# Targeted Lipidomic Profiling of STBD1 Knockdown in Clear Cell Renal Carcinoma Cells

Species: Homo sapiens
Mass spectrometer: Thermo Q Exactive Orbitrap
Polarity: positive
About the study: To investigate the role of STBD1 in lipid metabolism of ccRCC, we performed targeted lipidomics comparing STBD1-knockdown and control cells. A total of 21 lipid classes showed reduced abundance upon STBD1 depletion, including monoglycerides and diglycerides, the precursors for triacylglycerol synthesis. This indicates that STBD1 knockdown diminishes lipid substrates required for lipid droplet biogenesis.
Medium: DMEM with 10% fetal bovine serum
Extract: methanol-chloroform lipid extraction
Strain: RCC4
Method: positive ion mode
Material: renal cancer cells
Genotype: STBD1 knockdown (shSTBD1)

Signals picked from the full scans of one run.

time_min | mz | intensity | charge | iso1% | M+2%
17.31 | 994.917 | 1.0e5 | - | - | -
17.31 | 713.711 | 6.5e4 | - | - | -
17.31 | 584.474 | 6.5e4 | - | - | -
17.31 | 302.305 | 6.4e4 | - | - | -
17.31 | 974.860 | 6.3e4 | - | - | -
17.31 | 523.473 | 5.9e4 | - | - | -
17.31 | 549.488 | 4.9e4 | - | - | -
17.33 | 852.838 | 3.0e5 | 1 | 60 | 21
17.33 | 857.794 | 1.8e5 | - | - | -
17.33 | 565.521 | 3.7e4 | - | - | -
17.33 | 257.175 | 2.6e4 | - | - | -
17.36 | 1000.927 | 6.3e5 | 1 | 74 | -
17.36 | 1064.958 | 2.5e5 | 1 | 64 | -
17.36 | 979.867 | 2.4e5 | - | - | -
17.36 | 1090.974 | 1.2e5 | 1 | 76 | -
17.36 | 1026.943 | 7.1e4 | 1 | 72 | -
17.36 | 714.724 | 4.5e4 | - | - | -
17.36 | 1069.914 | 3.7e4 | - | - | -
17.39 | 953.851 | 2.0e5 | 1 | 66 | -
17.39 | 1038.942 | 1.8e5 | 1 | 77 | -
17.39 | 645.618 | 1.2e5 | - | - | -
17.39 | 580.640 | 9.2e4 | 1 | 49 | -
17.41 | 918.886 | 6.9e5 | 1 | 80 | 34
17.41 | 922.880 | 3.6e5 | 1 | 61 | -
17.41 | 537.524 | 3.1e5 | - | - | -
17.41 | 591.572 | 2.8e5 | - | - | -
17.41 | 923.841 | 2.2e5 | - | - | -
17.41 | 563.540 | 1.9e5 | - | - | -
17.41 | 944.902 | 1.3e5 | 1 | 82 | -
17.41 | 399.347 | 3.3e4 | - | - | -
17.41 | 1043.895 | 3.2e4 | - | - | -
17.44 | 845.917 | 6.2e5 | 1 | 62 | 17
17.44 | 579.535 | 4.8e5 | 1 | 40 | -
17.44 | 712.708 | 1.0e5 | - | - | -
17.44 | 1085.021 | 6.3e4 | - | - | -
17.44 | 596.597 | 5.9e4 | - | - | -
17.44 | 420.885 | 4.6e4 | - | - | -
17.44 | 715.723 | 3.8e4 | - | - | -
17.44 | 465.453 | 2.4e4 | - | - | -
17.47 | 1019.898 | 4.4e5 | 1 | 73 | -
17.47 | 1073.021 | 3.5e5 | 1 | 84 | 38
17.47 | 689.644 | 3.2e5 | 1 | 42 | -
17.47 | 1059.006 | 2.5e5 | 1 | 85 | -
17.47 | 1040.957 | 2.3e5 | 1 | 92 | -
17.47 | 1031.978 | 1.6e5 | - | - | -
17.47 | 661.613 | 1.4e5 | - | - | -
17.47 | 1099.038 | 1.0e5 | 1 | 78 | -
17.47 | 603.535 | 6.5e4 | - | - | -
17.47 | 314.269 | 5.8e4 | - | - | -
17.47 | 277.216 | 5.0e4 | - | - | -
17.47 | 1045.913 | 4.4e4 | - | - | -
17.47 | 243.942 | 4.2e4 | - | - | -
17.47 | 352.898 | 4.0e4 | - | - | -
17.47 | 453.398 | 2.9e4 | - | - | -
17.50 | 1047.005 | 3.8e5 | 1 | 85 | 24
17.50 | 1032.989 | 2.9e5 | 1 | 60 | 34
17.50 | 663.629 | 2.8e5 | - | - | -
17.50 | 577.520 | 2.3e5 | 1 | 42 | -
17.50 | 551.504 | 2.1e5 | 1 | 44 | -
17.50 | 1020.988 | 1.8e5 | - | - | -
17.50 | 983.842 | 1.4e5 | - | - | -
17.50 | 906.886 | 1.3e5 | 1 | 69 | -
17.50 | 881.874 | 4.7e4 | - | - | -
17.50 | 258.279 | 3.6e4 | - | - | -
17.50 | 996.935 | 2.8e4 | - | - | -
17.50 | 327.290 | 2.7e4 | - | - | -
17.50 | 300.253 | 2.6e4 | - | - | -
17.50 | 493.018 | 2.5e4 | - | - | -
17.52 | 862.859 | 1.8e5 | - | - | -
17.52 | 1092.990 | 7.1e4 | 1 | 73 | -
17.52 | 607.602 | 5.9e4 | - | - | -
17.52 | 716.222 | 2.4e4 | - | - | -
17.55 | 620.614 | 4.8e5 | - | - | -
17.55 | 1028.959 | 2.0e5 | 1 | 71 | -
17.58 | 946.918 | 4.9e5 | 1 | 68 | -
17.58 | 981.884 | 1.5e5 | 1 | 65 | -
17.58 | 1066.971 | 1.0e5 | 1 | 75 | -
17.58 | 972.933 | 7.5e4 | - | - | -
17.58 | 594.656 | 7.1e4 | - | - | -
17.58 | 774.807 | 4.9e4 | - | - | -
17.58 | 686.197 | 3.4e4 | - | - | -
17.60 | 647.634 | 4.5e5 | - | - | -
17.60 | 950.912 | 3.7e5 | 1 | 68 | 22
17.60 | 925.856 | 3.0e5 | 1 | 66 | -
17.60 | 565.556 | 2.8e5 | 1 | 37 | -
17.60 | 537.525 | 1.9e5 | 1 | 38 | -
17.60 | 630.643 | 1.0e5 | 2 | 93 | -
17.60 | 591.572 | 8.0e4 | - | - | -
17.60 | 624.629 | 2.8e4 | - | - | -
17.60 | 270.316 | 2.5e4 | - | - | -
17.63 | 1042.975 | 6.5e5 | 1 | 81 | 33
17.63 | 894.886 | 5.8e5 | 1 | 65 | -
17.63 | 621.618 | 4.9e5 | 1 | 41 | -
17.63 | 1281.054 | 1.8e5 | 1 | 96 | -
17.63 | 593.587 | 1.2e5 | - | - | -
17.63 | 608.671 | 1.0e5 | 1 | 59 | -
17.63 | 1068.988 | 8.8e4 | 1 | 85 | -
17.66 | 1021.914 | 4.4e5 | 1 | 73 | -
17.66 | 1075.037 | 3.0e5 | 1 | 79 | -
17.66 | 1061.021 | 1.8e5 | 1 | 81 | -
17.66 | 579.535 | 1.5e5 | 1 | 41 | -
17.66 | 1101.053 | 1.4e5 | 1 | 73 | -
17.66 | 605.551 | 8.9e4 | - | - | -
17.66 | 1087.037 | 8.5e4 | 1 | 74 | -
17.66 | 1095.003 | 2.8e4 | 1 | 92 | -
17.69 | 969.883 | 5.9e5 | - | - | -
17.69 | 691.660 | 1.8e5 | - | - | -
17.69 | 1035.004 | 1.3e5 | - | - | -
17.69 | 934.918 | 9.0e4 | - | - | -
17.69 | 664.632 | 4.8e4 | - | - | -
17.69 | 280.235 | 2.9e4 | - | - | -
17.69 | 562.403 | 2.5e4 | - | - | -
17.72 | 890.891 | 2.3e5 | 1 | 60 | -
17.72 | 1030.975 | 2.0e5 | 1 | 71 | -
17.72 | 276.196 | 4.4e4 | - | - | -
17.72 | 654.678 | 2.8e4 | 2 | 93 | -
17.74 | 1004.959 | 3.2e5 | 1 | 70 | 31
17.74 | 974.949 | 2.1e5 | 1 | 64 | -
17.74 | 578.630 | 1.5e5 | 2 | 83 | -
17.74 | 1156.253 | 8.6e4 | 1 | 90 | -
17.77 | 948.932 | 6.7e5 | - | - | -
17.77 | 675.666 | 3.4e5 | 1 | 51 | -
17.77 | 978.943 | 2.2e5 | 1 | 68 | -
17.77 | 565.556 | 1.4e5 | - | - | -
17.80 | 649.650 | 3.0e5 | - | - | -
17.80 | 1071.006 | 2.1e5 | 1 | 74 | -
17.80 | 537.525 | 1.3e5 | - | - | -
17.80 | 622.687 | 7.2e4 | - | - | -
17.80 | 1097.021 | 3.3e4 | - | - | -
17.80 | 249.185 | 2.7e4 | - | - | -
17.82 | 1044.991 | 6.4e5 | 1 | 70 | 30
17.82 | 1089.053 | 4.5e4 | - | - | -
17.85 | 419.316 | 2.9e4 | - | - | -
17.91 | 1032.991 | 8.2e4 | - | - | -
17.91 | 636.703 | 5.7e4 | 1 | 48 | -
17.91 | 585.638 | 3.0e4 | - | - | -
17.93 | 565.556 | 1.2e5 | - | - | -
17.93 | 592.646 | 6.2e4 | - | - | -
17.96 | 1073.022 | 2.2e5 | 1 | 81 | -
17.96 | 650.719 | 1.1e5 | 1 | 44 | -
17.96 | 537.525 | 7.8e4 | - | - | -
17.99 | 1047.006 | 2.9e5 | 1 | 84 | 33
17.99 | 1020.990 | 2.6e5 | 1 | 66 | -
18.02 | 599.635 | 2.0e5 | 2 | 79 | -
18.02 | 1198.263 | 7.1e4 | 1 | 86 | -
18.07 | 664.733 | 6.1e4 | 1 | 42 | -
18.07 | 606.643 | 3.3e4 | - | - | -
18.10 | 1075.037 | 1.9e5 | 1 | 75 | 30
18.10 | 1101.053 | 1.2e5 | - | - | -
18.10 | 565.556 | 6.5e4 | - | - | -
18.13 | 1050.024 | 7.2e4 | - | - | -
18.16 | 678.750 | 9.6e4 | 1 | 46 | -
18.16 | 692.766 | 7.2e4 | 1 | 51 | -
18.24 | 1103.068 | 9.0e4 | - | - | -
18.24 | 706.781 | 2.8e4 | 1 | 62 | -
18.32 | 591.638 | 2.5e5 | - | - | -
18.32 | 720.796 | 7.2e4 | 1 | 44 | -
18.32 | 734.812 | 4.0e4 | 1 | 62 | -
18.44 | 599.634 | 4.6e4 | 2 | 88 | -
18.49 | 256.821 | 7.1e4 | - | - | -
18.55 | 254.824 | 5.2e4 | - | - | -
18.68 | 258.818 | 3.8e4 | - | - | -
18.71 | 281.843 | 3.7e4 | - | - | -
18.88 | 239.225 | 9.0e4 | - | - | -
19.29 | 428.385 | 3.8e4 | 1 | 28 | -
19.38 | 718.768 | 1.4e5 | 2 | 113 | -
19.38 | 1436.529 | 8.5e4 | 1 | 117 | 49
19.40 | 372.738 | 2.8e4 | - | - | -
19.49 | 442.401 | 4.0e4 | - | - | -
19.51 | 382.301 | 2.8e4 | - | - | -
19.54 | 283.840 | 3.7e4 | - | - | -
19.82 | 353.267 | 8.9e4 | - | - | -
19.87 | 264.853 | 2.7e4 | - | - | -
19.90 | 266.850 | 3.1e4 | - | - | -
19.96 | 685.436 | 4.2e4 | - | - | -
20.09 | 402.825 | 2.8e4 | - | - | -
20.12 | 208.891 | 3.1e4 | - | - | -
20.15 | 381.298 | 1.2e5 | - | - | -
20.15 | 392.796 | 2.5e4 | - | - | -
20.17 | 600.469 | 6.4e4 | - | - | -
20.17 | 628.500 | 4.5e4 | - | - | -
20.17 | 445.121 | 3.8e4 | - | - | -
20.23 | 327.202 | 2.4e4 | - | - | -
20.26 | 228.105 | 2.0e5 | - | - | -
20.29 | 294.952 | 5.3e5 | - | - | -
20.29 | 272.970 | 1.7e5 | - | - | -
20.29 | 353.112 | 8.2e4 | - | - | -
20.29 | 206.894 | 5.1e4 | - | - | -
20.29 | 265.003 | 4.2e4 | - | - | -
20.31 | 250.988 | 2.3e5 | - | - | -
20.31 | 413.267 | 5.2e4 | - | - | -
20.31 | 426.201 | 3.6e4 | - | - | -
20.31 | 241.222 | 3.4e4 | - | - | -
20.31 | 467.245 | 3.0e4 | - | - | -
20.31 | 335.978 | 2.9e4 | - | - | -
20.34 | 217.045 | 2.5e4 | - | - | -
20.37 | 338.093 | 4.1e5 | 1 | 8 | -
20.37 | 455.208 | 6.2e4 | - | - | -
20.37 | 277.910 | 3.0e4 | - | - | -
20.39 | 425.198 | 2.6e5 | - | - | -
20.39 | 473.265 | 1.8e5 | 1 | 31 | -
20.39 | 309.041 | 4.4e4 | - | - | -
20.39 | 345.898 | 4.0e4 | - | - | -
20.39 | 410.162 | 3.9e4 | - | - | -
20.39 | 324.077 | 3.0e4 | - | - | -
20.39 | 262.050 | 2.5e4 | - | - | -
20.42 | 216.923 | 2.1e5 | - | - | -
20.42 | 437.194 | 1.0e5 | - | - | -
20.42 | 459.249 | 5.0e4 | 1 | 27 | -
20.42 | 411.182 | 2.8e4 | - | - | -
20.44 | 410.856 | 6.8e4 | - | - | -
20.44 | 218.920 | 6.5e4 | - | - | -
20.44 | 304.300 | 4.3e4 | - | - | -
20.44 | 469.224 | 4.2e4 | - | - | -
20.44 | 243.942 | 4.1e4 | - | - | -
20.44 | 412.853 | 3.9e4 | - | - | -
20.44 | 478.844 | 3.8e4 | - | - | -
20.44 | 614.819 | 3.7e4 | - | - | -
20.44 | 342.869 | 3.2e4 | - | - | -
20.44 | 546.832 | 2.9e4 | - | - | -
20.44 | 437.875 | 2.7e4 | - | - | -
20.47 | 352.898 | 1.4e5 | - | - | -
20.47 | 295.957 | 7.9e4 | - | - | -
20.47 | 365.106 | 7.9e4 | - | - | -
20.47 | 256.300 | 4.9e4 | - | - | -
20.47 | 261.131 | 4.6e4 | - | - | -
20.47 | 626.845 | 4.2e4 | - | - | -
20.47 | 310.009 | 3.6e4 | - | - | -
20.47 | 682.806 | 3.3e4 | - | - | -
20.47 | 379.917 | 2.9e4 | - | - | -
20.50 | 537.522 | 6.6e5 | 1 | 32 | -
20.50 | 885.859 | 6.2e5 | 1 | 57 | -
20.50 | 850.718 | 5.8e5 | 1 | 78 | -
20.50 | 494.025 | 4.7e5 | 2 | 78 | -
20.50 | 679.719 | 4.1e5 | 1 | 48 | -
20.50 | 402.413 | 3.8e5 | - | - | -
20.50 | 987.043 | 3.6e5 | 1 | 69 | -
20.50 | 402.395 | 3.5e5 | - | - | -
20.50 | 750.756 | 3.4e5 | 1 | 59 | -
20.50 | 805.796 | 3.3e5 | 1 | 42 | -
20.50 | 564.471 | 2.7e5 | 2 | 82 | -
20.50 | 836.829 | 2.6e5 | 1 | 67 | -
20.50 | 965.802 | 2.6e5 | - | - | -
20.50 | 819.778 | 2.5e5 | 1 | 60 | -
20.50 | 853.721 | 2.3e5 | - | - | -
20.50 | 559.504 | 2.1e5 | - | - | -
20.50 | 803.819 | 2.0e5 | - | - | -
20.50 | 833.829 | 2.0e5 | 1 | 62 | -
20.50 | 877.856 | 1.8e5 | - | - | -
20.50 | 732.746 | 1.6e5 | - | - | -
20.50 | 758.759 | 1.5e5 | - | - | -
20.50 | 420.885 | 1.5e5 | - | - | -
20.50 | 787.787 | 1.3e5 | - | - | -
20.50 | 624.848 | 1.3e5 | - | - | -
20.50 | 760.822 | 1.3e5 | - | - | -
20.50 | 294.939 | 1.3e5 | - | - | -
20.50 | 551.502 | 1.2e5 | - | - | -
20.50 | 488.873 | 1.2e5 | - | - | -
20.50 | 807.813 | 1.2e5 | - | - | -
20.50 | 766.751 | 1.1e5 | - | - | -
20.50 | 242.925 | 1.1e5 | - | - | -
20.50 | 266.197 | 1.1e5 | - | - | -
20.50 | 556.860 | 9.8e4 | - | - | -
20.50 | 772.739 | 9.4e4 | - | - | -
20.50 | 968.800 | 9.3e4 | 1 | 44 | -
20.50 | 746.761 | 7.1e4 | - | - | -
20.50 | 422.882 | 6.9e4 | - | - | -
20.50 | 571.462 | 6.6e4 | - | - | -
20.50 | 446.888 | 5.7e4 | - | - | -
20.50 | 378.900 | 5.4e4 | - | - | -
20.50 | 819.814 | 5.3e4 | - | - | -
20.50 | 582.863 | 5.2e4 | - | - | -
20.50 | 465.453 | 5.1e4 | - | - | -
20.50 | 242.121 | 5.1e4 | - | - | -
20.50 | 447.904 | 4.8e4 | - | - | -
20.50 | 354.895 | 4.5e4 | - | - | -
20.50 | 694.833 | 4.4e4 | - | - | -
20.50 | 750.793 | 4.4e4 | - | - | -
20.50 | 514.876 | 4.3e4 | - | - | -
20.50 | 1236.738 | 4.1e4 | - | - | -
20.50 | 583.880 | 4.0e4 | - | - | -
20.50 | 490.870 | 3.7e4 | - | - | -
20.50 | 718.738 | 3.7e4 | - | - | -
20.50 | 786.825 | 3.6e4 | - | - | -
20.50 | 489.945 | 3.4e4 | - | - | -
20.50 | 762.822 | 3.4e4 | - | - | -
20.50 | 309.206 | 3.4e4 | - | - | -
20.50 | 516.426 | 3.2e4 | - | - | -
20.50 | 650.850 | 3.2e4 | - | - | -
20.50 | 834.764 | 2.9e4 | - | - | -
20.50 | 258.098 | 2.8e4 | - | - | -
20.50 | 225.185 | 2.7e4 | - | - | -
20.50 | 651.867 | 2.7e4 | - | - | -
20.50 | 271.190 | 2.5e4 | - | - | -
20.53 | 566.889 | 3.7e5 | 1 | 9 | -
20.53 | 692.835 | 1.2e5 | - | - | -
20.53 | 896.797 | 8.4e4 | - | - | -
20.53 | 964.785 | 7.5e4 | - | - | -
20.53 | 560.872 | 5.1e4 | - | - | -
20.53 | 718.838 | 4.4e4 | - | - | -
20.53 | 830.808 | 3.7e4 | - | - | -
20.53 | 515.892 | 2.9e4 | - | - | -
20.53 | 443.335 | 2.6e4 | - | - | -
20.53 | 488.956 | 2.5e4 | - | - | -
20.53 | 558.858 | 2.5e4 | - | - | -
20.53 | 954.758 | 2.4e4 | - | - | -
20.53 | 481.873 | 2.4e4 | - | - | -
20.53 | 777.811 | 2.4e4 | - | - | -
20.55 | 430.914 | 6.4e5 | 1 | 7 | -
20.55 | 362.926 | 5.9e5 | 1 | 6 | -
20.55 | 634.877 | 3.1e5 | 1 | 13 | -
20.55 | 770.852 | 3.0e5 | 1 | 18 | -
20.55 | 838.839 | 2.8e5 | 1 | 16 | -
20.55 | 906.827 | 2.3e5 | 1 | 14 | -
20.55 | 1042.802 | 1.2e5 | 1 | 18 | -
20.55 | 828.811 | 8.4e4 | - | - | -
20.55 | 1178.779 | 7.6e4 | - | - | -
20.55 | 1246.765 | 5.7e4 | - | - | -
20.55 | 1032.773 | 4.9e4 | - | - | -
20.55 | 492.885 | 4.6e4 | - | - | -
20.55 | 1168.749 | 4.4e4 | - | - | -
20.55 | 1314.757 | 3.7e4 | - | - | -
20.55 | 608.878 | 3.5e4 | - | - | -
20.55 | 1100.762 | 3.4e4 | - | - | -
20.55 | 898.797 | 3.3e4 | - | - | -
20.55 | 872.836 | 2.5e4 | - | - | -
20.58 | 498.902 | 3.3e5 | 1 | 10 | -
20.58 | 702.864 | 3.1e5 | 1 | 13 | 4
20.58 | 974.815 | 1.5e5 | - | - | -
20.58 | 1110.790 | 8.8e4 | 1 | 21 | -
20.58 | 424.897 | 7.1e4 | - | - | -
20.58 | 628.860 | 3.8e4 | - | - | -
20.58 | 232.116 | 3.7e4 | - | - | -
20.58 | 696.847 | 3.6e4 | - | - | -
20.58 | 618.370 | 2.4e4 | - | - | -
20.61 | 453.168 | 7.3e4 | 1 | 31 | -
20.61 | 764.836 | 3.6e4 | - | - | -
20.61 | 406.255 | 3.4e4 | - | - | -
20.61 | 1184.735 | 2.7e4 | - | - | -
20.64 | 504.858 | 1.3e5 | - | - | -
20.64 | 368.883 | 1.1e5 | - | - | -
20.64 | 572.846 | 1.0e5 | 1 | 12 | -
20.64 | 640.834 | 8.5e4 | - | - | -
20.64 | 708.821 | 8.2e4 | 1 | 14 | -
20.64 | 776.808 | 7.6e4 | - | - | -
20.64 | 844.796 | 7.6e4 | 1 | 18 | -
20.64 | 912.783 | 5.4e4 | 1 | 24 | -
20.64 | 980.770 | 4.8e4 | - | - | -
20.64 | 1048.757 | 3.6e4 | - | - | -
20.64 | 1116.746 | 3.4e4 | - | - | -
20.66 | 300.896 | 1.4e5 | - | - | -
20.66 | 436.871 | 1.1e5 | - | - | -
20.66 | 232.908 | 8.5e4 | - | - | -
20.66 | 442.827 | 2.9e4 | - | - | -
20.66 | 630.805 | 2.6e4 | - | - | -
20.66 | 562.817 | 2.4e4 | - | - | -
20.66 | 494.829 | 2.4e4 | - | - | -
20.69 | 306.852 | 6.2e4 | - | - | -
20.69 | 510.815 | 2.6e4 | - | - | -
20.69 | 766.780 | 2.4e4 | - | - | -
20.69 | 374.839 | 2.4e4 | - | - | -
20.75 | 284.870 | 2.8e4 | - | - | -
20.78 | 362.866 | 2.5e4 | - | - | -
20.84 | 322.887 | 2.5e4 | - | - | -
